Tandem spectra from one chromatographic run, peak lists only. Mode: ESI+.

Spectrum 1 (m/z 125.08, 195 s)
	79.035 ... 11
	81.021 ... 12
	82.990 ... 19
	93.064 ... 12
	94.925 ... 2
	97.083 ... 100
	107.040 ... 73

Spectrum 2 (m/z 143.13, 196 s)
	83.097 ... 9
	85.066 ... 2
	97.124 ... 8
	101.077 ... 5
	110.993 ... 100
	115.104 ... 13
	125.020 ... 12

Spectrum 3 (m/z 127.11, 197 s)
	57.052 ... 6
	67.098 ... 3
	68.940 ... 7
	71.044 ... 3
	80.981 ... 13
	83.069 ... 14
	85.116 ... 39
	95.001 ... 54
	97.082 ... 5
	99.038 ... 43
	109.092 ... 100

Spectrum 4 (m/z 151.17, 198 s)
	79.108 ... 6
	81.094 ... 4
	83.045 ... 2
	89.126 ... 4
	90.980 ... 9
	95.046 ... 15
	103.016 ... 2
	109.111 ... 46
	119.105 ... 14
	122.997 ... 100
	133.093 ... 49
	135.986 ... 3

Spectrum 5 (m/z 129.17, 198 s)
	59.084 ... 20
	73.066 ... 5
	85.093 ... 14
	87.012 ... 56
	97.110 ... 67
	100.993 ... 50
	111.116 ... 100

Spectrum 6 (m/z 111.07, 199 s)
	67.002 ... 6
	69.086 ... 20
	82.104 ... 2
	83.004 ... 100
	93.111 ... 69

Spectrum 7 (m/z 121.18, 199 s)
	79.063 ... 12
	91.111 ... 2
	93.089 ... 100
	103.113 ... 12
	104.973 ... 20

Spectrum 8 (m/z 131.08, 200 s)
	57.078 ... 11
	69.952 ... 5
	71.059 ... 25
	71.898 ... 2
	84.094 ... 3
	84.962 ... 11
	89.114 ... 23
	99.068 ... 64
	101.046 ... 9
	103.086 ... 39
	113.106 ... 44
	114.094 ... 100
	115.059 ... 12

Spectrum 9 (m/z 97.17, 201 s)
	55.129 ... 100
	57.142 ... 3
	67.052 ... 14
	69.070 ... 93
	79.007 ... 7

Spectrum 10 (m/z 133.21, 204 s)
	87.043 ... 4
	89.095 ... 11
	96.952 ... 4
	101.047 ... 40
	105.039 ... 100
	115.099 ... 14
	116.116 ... 12

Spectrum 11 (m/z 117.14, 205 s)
	57.074 ... 8
	59.049 ... 33
	72.055 ... 8
	75.056 ... 15
	85.031 ... 100
	89.060 ... 4
	99.034 ... 18
	100.052 ... 2
	101.083 ... 4

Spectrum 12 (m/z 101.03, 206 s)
	55.088 ... 5
	57.279 ... 15
	59.146 ... 100
	65.111 ... 5
	69.172 ... 29
	71.099 ... 18
	73.107 ... 15
	83.138 ... 16
	84.150 ... 2

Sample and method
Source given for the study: uncultured eukaryote
Instrument: LTQ XL
Preparation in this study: Seawater dissolved organic matter extracted on PPL resin, eluted with methanol; LTQ XL mass spectrometry.
Run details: extract: PPL resin solid-phase extraction, methanol eluate; material: marine dissolved organic matter from seawater; method: LTQ XL; setting: pier seawater
Project: SIO Pierwater Marine DOM extract by PPL Resin
Accession: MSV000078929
